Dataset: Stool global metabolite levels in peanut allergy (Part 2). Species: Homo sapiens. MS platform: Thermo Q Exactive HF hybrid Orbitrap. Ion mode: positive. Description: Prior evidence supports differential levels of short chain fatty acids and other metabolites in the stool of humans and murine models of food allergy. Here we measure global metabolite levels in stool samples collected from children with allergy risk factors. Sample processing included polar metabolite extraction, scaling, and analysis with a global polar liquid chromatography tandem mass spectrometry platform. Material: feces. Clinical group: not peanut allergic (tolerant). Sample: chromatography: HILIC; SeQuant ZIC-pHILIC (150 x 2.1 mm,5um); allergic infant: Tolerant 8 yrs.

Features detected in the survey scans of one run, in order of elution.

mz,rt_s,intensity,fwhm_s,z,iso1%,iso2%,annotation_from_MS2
170.0815,396,2.1e6,19,-,-,-,
264.0983,396,8.8e5,14,1,8,-,C12H14N3O4+
174.1128,396,7.4e5,11,-,-,-,
74.0608,398,1.6e6,11,-,-,-,
166.0725,399,4.0e7,18,1,4,-,
240.0979,399,9.4e6,18,1,4,-,C10H14N3O4+
212.0958,399,6.2e6,81,-,-,-,
86.0607,399,5.5e6,18,1,2,-,
197.0924,399,3.3e6,16,1,5,-,C9H13N2O3+
206.1026,399,2.2e6,21,-,-,-,C8H16NO5+
240.0872,399,1.9e6,10,1,5,-,
168.0658,400,1.2e6,16,1,6,-,
110.0605,400,8.3e5,12,-,-,-,
146.0812,402,1.8e7,20,1,4,-,
203.1028,402,1.5e6,23,1,8,-,
215.1028,403,2.1e7,20,1,3,1,
114.0665,403,1.3e7,16,-,-,-,
258.1080,403,1.8e6,16,1,9,-,C10H16N3O5+
255.1460,403,7.3e5,7,1,14,-,
132.0657,406,3.9e6,14,1,2,-,
143.0815,408,3.0e6,15,-,-,-,C6H11N2O2+
141.0349,409,3.6e6,6,-,-,-,
203.1030,410,1.1e6,12,-,-,-,
114.0553,410,9.1e5,20,-,-,-,
141.0958,412,5.6e6,7,-,-,-,
95.0609,412,2.8e6,18,-,-,-,
162.0762,412,2.0e6,31,-,-,-,C6H12NO4+
144.1018,414,3.6e7,20,1,5,-,
215.1391,414,5.3e6,23,1,8,-,C10H19N2O3+
96.0686,414,9.8e5,12,-,-,-,
141.0056,414,8.8e5,26,-,-,-,
140.6683,414,8.1e5,7,-,-,-,
197.0925,414,7.9e5,12,-,-,-,
186.0875,415,3.5e6,28,1,8,-,
229.1545,416,1.6e6,21,1,15,-,C11H21N2O3+
141.0970,418,5.1e6,13,1,7,-,
141.0364,418,4.9e6,10,1,10,-,
141.0046,418,8.4e5,15,-,-,-,
116.0903,418,8.3e5,16,-,-,-,
142.0632,420,7.8e6,23,1,7,3,
96.0687,420,1.3e6,12,-,-,-,
141.0658,421,1.4e9,23,1,8,-,
115.0869,422,3.1e7,18,-,-,-,
217.1182,422,1.0e6,19,-,-,-,C9H17N2O4+
166.0862,425,9.1e7,21,1,6,-,
229.1552,425,1.7e6,14,1,7,-,C11H21N2O3+
140.6684,425,9.0e5,5,3,32,-,
141.4646,425,8.0e5,22,-,-,-,
120.0811,426,1.0e7,17,1,4,-,
141.0358,426,5.2e6,7,-,-,-,
158.0926,426,4.1e6,24,1,8,-,
141.0967,426,3.9e6,7,-,-,-,
217.1191,426,8.8e5,12,1,19,-,C9H17N2O4+
256.0805,426,7.9e5,22,-,-,-,
302.1232,426,7.7e5,13,1,15,-,
176.1136,427,1.0e7,17,-,-,-,
164.0742,427,1.9e6,19,-,-,-,
129.1049,427,9.1e5,19,-,-,-,
302.1261,427,8.5e5,11,1,13,-,
141.0361,429,3.1e6,5,-,-,-,
166.0502,429,8.2e5,22,-,-,-,
137.0459,431,6.1e7,17,1,3,-,
174.0762,434,1.8e7,16,1,4,-,
192.1232,434,4.5e6,14,1,4,-,C8H18NO4+
159.0280,434,1.7e6,16,-,-,-,
205.1185,435,2.6e6,18,1,3,-,
151.0427,435,8.8e5,17,-,-,-,
227.1395,435,8.5e5,13,1,11,-,C11H19N2O3+
112.0510,439,1.3e6,11,-,-,-,
173.0789,439,7.3e5,13,-,-,-,
255.1341,440,3.3e6,15,-,-,-,
151.0967,440,2.8e6,15,-,-,-,
227.1394,440,1.2e6,13,-,-,-,C11H19N2O3+
133.0863,440,9.8e5,13,-,-,-,
97.0654,440,8.9e5,10,-,-,-,
212.0952,445,8.2e6,35,-,-,-,
246.1450,446,4.7e6,18,-,-,-,C10H20N3O4+
261.0942,446,1.1e6,27,-,-,-,
256.1383,446,1.1e6,32,1,9,-,C9H22NO7+
271.1408,446,8.5e5,19,1,12,-,
189.0873,448,1.1e6,14,1,6,-,
176.0919,449,8.1e6,18,1,3,-,
271.1390,449,8.3e5,16,1,12,-,
162.0585,450,9.6e6,15,1,3,2,
137.0269,452,2.9e7,18,1,2,2,
140.0707,452,6.6e6,17,1,4,-,
119.0165,452,2.7e6,14,1,3,-,
158.0816,452,1.0e6,26,-,-,-,
132.0745,452,9.0e5,9,-,-,-,
144.1020,456,3.7e7,20,1,5,-,
206.1026,456,6.5e6,19,1,3,-,
200.1033,456,1.6e6,13,-,-,-,C8H14N3O3+
256.1398,456,8.5e5,19,-,-,-,C9H22NO7+
139.1191,457,1.7e7,16,-,-,-,
190.1076,457,1.4e6,20,1,8,-,
227.1396,457,9.9e5,32,-,-,-,C11H19N2O3+
135.1019,457,7.4e5,50,-,-,-,
132.1021,459,2.3e8,17,1,7,-,
186.0873,459,1.3e8,13,1,7,3,
86.0971,459,1.6e7,17,1,3,-,
168.0657,459,2.7e6,12,1,5,-,
198.0875,460,8.2e6,10,1,3,-,N-Acetylhistidine; C8H11N3O3 [M+H]+
132.1294,460,1.1e6,9,3,16,-,
215.1028,462,5.9e6,13,1,3,-,C9H15N2O4+
162.1126,462,2.3e6,13,1,8,-,
169.0974,462,1.7e6,21,-,-,-,
267.1327,462,1.3e6,15,-,-,-,
261.0954,462,9.4e5,21,-,-,-,
141.0957,465,1.4e6,14,-,-,-,
141.0351,465,1.4e6,13,1,5,-,
267.1346,465,7.8e5,17,-,-,-,
208.0603,467,3.0e6,13,1,8,-,C10H10NO4+
146.0814,467,1.4e6,14,-,-,-,
123.0555,468,3.0e7,13,1,3,-,
167.0566,468,3.8e6,14,1,5,-,C6H7N4O2+
141.0965,468,1.9e6,6,-,-,-,
142.0632,468,1.7e6,13,-,-,-,
95.0608,468,1.3e6,13,-,-,-,
81.0453,468,1.0e6,8,-,-,-,
141.0659,469,3.9e8,14,1,7,-,
84.0814,469,3.9e6,6,-,-,-,
162.0763,469,2.7e6,26,1,10,-,
130.0503,469,1.6e6,8,-,-,-,
95.0610,469,9.6e5,16,-,-,-,
192.1232,469,9.1e5,14,-,-,-,
429.1464,471,3.2e6,15,1,21,-,
173.0923,471,1.8e6,16,-,-,-,
211.1078,471,9.8e5,13,-,-,-,
299.1221,471,9.7e5,19,1,24,-,
114.0550,471,9.1e5,10,-,-,-,
217.1185,471,8.7e5,11,-,-,-,
137.0461,471,7.9e5,15,-,-,-,
203.3949,471,7.7e5,13,-,-,-,
204.7822,471,7.7e5,13,3,35,-,
204.0868,473,7.7e8,18,1,9,1,
226.0685,473,6.2e7,17,1,3,-,C8H13NNaO5+
130.1128,473,1.4e6,22,-,-,-,
142.0501,473,7.7e5,19,-,-,-,
269.0866,473,7.5e5,18,-,-,-,
204.1395,475,2.3e6,20,1,13,-,
130.0505,475,1.5e6,17,-,-,-,
130.0601,475,1.5e6,13,-,-,-,
130.1139,475,1.2e6,18,-,-,-,
84.0449,475,1.0e6,16,-,-,-,
235.1812,475,9.5e5,37,-,-,-,
299.1248,475,8.2e5,24,1,29,-,
141.0970,475,7.8e5,7,-,-,-,
130.0864,476,3.2e8,20,1,6,-,
186.0762,476,4.0e7,16,1,4,-,
84.0814,476,7.4e6,13,1,3,-,
221.1132,476,5.6e6,13,1,7,-,
204.0341,476,3.3e6,15,1,9,-,
204.1413,476,1.5e6,11,1,20,-,
158.0817,476,1.0e6,17,-,-,-,
130.0594,478,1.7e6,10,-,-,-,
342.1994,478,1.4e6,18,1,7,-,
114.0554,478,9.8e5,19,-,-,-,
335.1810,479,3.6e7,12,1,6,1,
184.0640,479,1.1e7,13,1,3,2,
189.0872,479,3.1e6,13,1,11,-,
342.1970,479,2.2e6,15,1,7,-,
336.1826,481,1.4e6,23,1,20,-,
118.1091,481,9.4e5,8,-,-,-,
139.1192,482,1.4e7,13,-,-,-,
86.0970,482,8.9e6,14,1,3,-,
175.1080,482,2.1e6,15,-,-,-,C7H15N2O3+
187.1079,482,2.1e6,19,-,-,-,
118.0632,482,1.7e6,5,-,-,-,
170.0814,482,1.0e6,15,-,-,-,C8H12NO3+
198.0765,482,7.3e5,13,-,-,-,
160.0740,484,2.6e6,11,2,11,-,
92.1108,484,1.1e6,13,-,-,-,
204.0353,484,8.0e5,8,-,-,-,
118.1104,486,3.4e6,6,-,-,-,
118.0637,487,4.3e6,8,1,7,-,
353.1360,487,1.3e6,11,1,14,-,
118.1096,489,5.0e6,6,1,8,-,
118.0626,489,2.3e6,8,1,12,-,
119.0838,490,2.3e6,18,1,11,-,
235.1641,490,1.3e6,11,1,19,-,C10H23N2O4+
117.7819,490,9.5e5,11,3,18,-,
118.3925,490,7.4e5,9,-,-,-,
72.0815,492,1.1e7,18,1,3,-,
118.0402,492,7.7e5,17,-,-,-,
118.0866,494,9.9e8,20,1,7,-,
235.1660,494,1.4e6,11,1,19,-,C10H23N2O4+
118.3922,494,7.6e5,11,-,-,-,
182.0813,495,3.3e7,15,1,4,-,
139.0504,495,7.3e6,18,-,-,-,
118.0638,495,4.8e6,14,1,7,-,
88.0763,497,2.1e7,18,1,2,-,
150.0584,498,7.9e7,21,1,2,2,
161.0922,498,1.8e7,19,1,3,-,
118.0634,498,4.2e6,9,1,8,-,
133.0321,498,3.5e6,18,-,-,-,
160.0972,498,2.0e6,21,-,-,-,
230.1139,498,1.9e6,11,1,13,-,C9H16N3O4+
156.0723,500,8.5e6,15,-,-,-,
118.1095,500,3.6e6,10,-,-,-,
104.0534,500,8.0e5,19,-,-,-,
205.0975,502,3.3e6,20,-,-,-,
170.0816,502,1.4e6,17,1,11,-,
118.1096,502,1.3e6,7,-,-,-,
187.0370,504,8.7e5,13,-,-,-,
157.0610,505,7.3e7,14,1,4,-,
289.1394,505,7.9e6,11,1,5,-,C12H21N2O6+
168.0658,505,2.6e6,13,1,9,-,
118.0636,505,1.6e6,6,-,-,-,
144.6180,507,1.1e6,13,-,-,-,
111.0558,507,1.1e6,13,-,-,-,
238.0828,507,1.0e6,13,1,11,-,
203.1398,507,8.1e5,11,1,10,-,
176.0922,508,1.3e6,16,-,-,-,
138.0551,510,1.6e7,16,1,3,-,
230.1139,510,5.0e6,13,1,4,-,
290.0808,510,2.2e6,13,1,8,-,
191.1029,511,6.3e6,20,-,-,-,C7H15N2O4+
244.0807,511,1.7e6,14,1,7,-,
186.0767,511,1.0e6,17,1,6,-,
154.0501,512,1.2e7,13,1,4,-,
222.0975,512,1.0e7,16,1,3,1,C8H16NO6+
187.1081,516,5.8e6,17,1,3,-,
148.0971,518,2.3e6,29,1,3,-,
244.0932,518,9.3e5,12,-,-,-,
172.0722,518,7.8e5,11,-,-,-,
277.0901,519,1.8e6,19,-,-,-,C9H18NaO8+
190.0827,519,1.2e6,12,-,-,-,
216.0982,520,1.7e7,20,1,3,3,C8H14N3O4+
162.1127,523,1.1e7,16,1,3,-,
198.0878,523,2.0e6,14,1,4,-,
256.1295,524,2.9e6,14,1,5,3,C11H18N3O4+
175.0718,524,1.6e6,13,1,4,-,
204.1348,524,8.4e5,15,1,6,7,
127.0506,526,2.9e7,15,1,4,-,
174.0766,527,2.0e6,13,-,-,-,
212.0946,529,1.7e7,29,1,1,-,
100.0400,529,1.4e6,8,-,-,-,
324.1295,529,1.3e6,18,1,7,-,C12H22NO9+
118.0505,529,9.4e5,10,-,-,-,
177.0872,530,7.8e6,13,1,2,-,
114.0918,530,8.2e5,55,-,-,-,
221.1135,530,7.8e5,19,1,6,-,
152.0570,531,2.6e6,14,-,-,-,
160.0970,534,2.3e7,17,1,5,-,
188.0920,534,3.4e6,12,1,3,-,
235.1803,534,8.9e5,26,-,-,-,
276.1555,534,8.9e5,16,-,-,-,
104.0711,535,1.1e7,17,1,2,-,
206.0452,535,9.5e5,10,1,6,-,
86.0607,535,9.2e5,12,-,-,-,
189.1237,535,7.6e5,14,1,7,-,
230.1026,537,4.3e6,12,1,4,-,C10H16NO5+
147.0767,537,2.7e6,12,1,3,-,
245.1609,537,2.3e6,14,1,5,-,C10H21N4O3+
164.0921,537,2.2e6,12,1,3,-,
184.0719,538,2.4e6,13,1,2,-,
170.0925,541,6.8e7,16,1,6,-,
206.1025,541,6.8e6,13,1,3,-,
168.0658,541,2.8e6,13,1,4,-,
200.1033,541,1.8e6,15,1,5,12,C8H14N3O3+
124.0874,541,1.2e6,15,-,-,-,
130.0864,542,9.7e7,18,1,7,-,
84.0814,542,2.8e6,15,-,-,-,
175.1079,546,3.6e6,13,-,-,-,
118.0866,547,1.5e8,16,1,5,-,
247.1108,547,1.1e6,15,-,-,-,
146.0813,549,2.2e8,15,1,7,-,
246.1085,549,4.1e7,16,1,3,-,
124.1003,549,1.7e7,15,-,-,-,
72.0815,549,8.2e6,16,1,2,-,
100.0762,549,3.6e6,15,1,3,-,
177.0874,549,8.3e5,19,-,-,-,
218.1026,550,2.5e6,13,1,5,-,
146.1128,550,9.1e5,12,1,8,-,
217.1548,555,1.1e7,15,1,3,-,C10H21N2O3+
274.0921,555,3.1e6,17,-,-,-,C11H16NO7+
134.0814,557,6.2e6,13,1,3,-,
184.0607,557,4.3e6,11,1,3,-,
116.0932,557,8.8e5,10,-,-,-,
261.1445,559,3.5e6,14,1,6,-,C11H21N2O5+
211.0716,559,1.6e6,10,1,7,-,
133.5845,559,7.5e5,16,-,-,-,
218.1137,560,1.8e6,14,1,5,-,
342.1381,560,1.8e6,43,-,-,-,C12H24NO10+
228.0327,562,2.3e6,12,1,6,-,C9H10NO4S+
116.0935,562,1.2e6,13,1,8,-,
116.0482,562,1.2e6,7,-,-,-,
203.1393,563,8.3e6,15,1,3,-,C9H19N2O3+
70.0659,563,3.4e6,15,1,3,-,
116.0710,565,2.4e8,16,1,6,-,
122.0847,565,7.9e7,16,-,-,-,
156.0771,565,3.2e6,17,1,2,-,
148.0971,565,1.8e6,13,-,-,-,
146.1176,566,4.3e7,15,1,5,-,
174.0877,566,2.1e6,15,-,-,-,
121.0815,566,1.4e6,14,-,-,-,
116.0485,568,1.3e6,9,1,7,-,
116.0941,568,1.1e6,7,1,9,-,
160.0970,569,3.9e7,21,1,4,-,
192.0870,569,1.9e6,15,-,-,-,
158.0926,571,2.0e7,16,1,3,-,
189.1236,571,9.3e6,15,1,3,-,
142.0867,571,9.4e5,18,-,-,-,C7H12NO2+
170.0925,572,5.9e7,15,1,5,-,
318.1307,572,1.3e6,18,1,15,-,
204.0984,572,1.1e6,15,1,3,-,
182.0814,575,5.4e7,16,1,8,-,
165.0550,575,2.9e6,12,1,5,-,
230.1138,575,2.6e6,18,1,5,-,C9H16N3O4+
318.1287,575,1.5e6,15,1,13,-,
219.1345,575,8.8e5,12,1,8,-,
202.0825,577,7.2e6,12,1,3,-,
192.1086,577,5.5e6,12,-,-,-,
178.1078,577,1.1e6,14,-,-,-,C7H16NO4+
272.1133,578,2.4e6,13,1,9,-,C12H18NO6+
136.0760,578,2.2e6,15,1,4,-,
290.0808,578,1.6e6,16,1,9,-,C10H16N3O5S+
258.1088,578,1.2e6,19,1,12,-,
256.0817,580,3.1e7,16,1,7,1,
104.0711,580,6.2e6,14,1,2,-,
274.0924,580,1.4e6,14,-,-,-,C11H16NO7+
124.0397,581,5.9e6,14,1,2,-,
164.0920,581,3.2e6,13,1,3,-,
173.0924,584,1.3e6,16,-,-,-,
235.1808,584,8.2e5,85,-,-,-,C14H23N2O+
134.0814,585,7.3e6,11,1,2,-,
204.0869,585,6.7e6,14,1,3,-,
229.1549,585,5.2e6,11,1,4,-,
174.0764,585,2.6e6,13,1,3,-,
288.2029,585,2.1e6,14,1,8,-,
222.0975,585,1.1e6,23,-,-,-,
160.1704,591,1.8e6,7,-,-,-,
168.5928,592,1.3e6,16,-,-,-,
162.1123,594,1.0e7,16,1,5,-,
160.1694,594,3.5e6,8,1,11,-,
160.0960,594,3.2e6,6,-,-,-,
260.1969,594,2.3e6,15,1,12,-,H-Lys-Leu-OH; C12H25N3O3 [M+H]+
146.0851,594,1.1e6,7,-,-,-,
148.0429,597,1.2e6,14,-,-,-,
160.1333,598,9.2e8,17,1,10,-,
161.1308,598,1.5e6,18,1,11,17,
146.1501,598,1.1e6,11,-,-,-,
146.0859,598,1.1e6,15,-,-,-,
256.0827,598,1.0e6,6,-,-,-,
204.0983,598,9.1e5,17,-,-,-,
146.1176,600,2.9e8,17,1,7,-,
162.0759,600,4.4e6,20,-,-,-,
160.1701,602,4.2e6,8,-,-,-,
260.1233,602,2.0e6,16,1,11,6,
159.6527,602,7.8e5,17,3,21,-,
160.1130,602,7.4e5,17,-,-,-,
166.0532,603,2.6e7,13,1,3,3,
172.0671,603,1.0e6,11,-,-,-,
175.1078,605,2.9e7,15,1,4,-,
190.1075,605,3.4e6,12,1,6,-,
231.1456,605,2.3e6,15,1,8,-,C9H19N4O3+
147.0766,605,1.2e6,15,-,-,-,
347.0961,605,1.2e6,40,1,17,-,
160.1715,606,1.2e6,12,-,-,-,
246.1085,610,7.9e7,16,1,7,1,
192.0867,610,3.0e6,14,-,-,-,
347.0933,610,1.2e6,36,-,-,-,
319.1497,612,1.1e6,16,1,15,-,
212.0952,615,1.2e7,314,-,-,-,C7H18NO4S+
342.1398,615,4.9e6,28,1,6,2,
200.1032,615,3.3e6,20,1,3,-,
319.1523,615,9.8e5,19,1,16,-,
202.0952,615,8.2e5,18,-,-,-,
145.0973,616,1.6e7,18,1,3,-,
140.0344,616,1.5e7,21,1,3,-,
204.0869,616,7.1e6,12,1,2,-,
218.1026,616,2.1e6,13,1,6,-,C9H16NO5+
203.1393,619,1.3e7,17,1,3,-,
150.0764,619,1.8e6,12,1,3,-,
148.0971,619,1.6e6,16,-,-,-,C6H14NO3+
216.0871,619,8.5e5,27,1,5,-,
168.0770,620,5.6e6,13,1,3,-,
258.0976,622,9.4e5,19,1,10,-,
156.5872,623,5.2e6,14,2,10,-,
247.1289,623,5.0e6,14,1,5,-,
243.1454,624,9.3e6,14,1,3,-,C10H19N4O3+
118.0867,624,2.8e6,27,-,-,-,
216.0982,624,9.5e5,15,1,6,-,
189.1235,626,1.1e7,14,1,3,-,
176.0919,629,3.7e7,17,1,6,-,
160.0971,630,7.6e6,20,-,-,-,
260.1243,630,3.2e6,16,1,5,-,
90.0556,630,8.3e5,12,-,-,-,
365.1045,630,7.8e5,39,1,14,-,
224.1130,635,4.4e7,33,1,7,-,
177.5980,635,5.1e6,15,-,-,-,
206.1026,635,3.8e6,35,1,3,-,C8H16NO5+
134.0815,635,1.4e6,12,-,-,-,
241.1296,636,2.3e7,15,1,5,-,
121.0687,636,4.6e6,15,-,-,-,
104.0711,638,5.9e7,16,1,4,-,
86.0607,638,1.5e6,12,1,4,-,
132.1023,638,8.3e5,37,-,-,-,
205.1185,642,1.5e7,15,1,3,-,
240.0870,642,3.3e6,13,1,5,-,
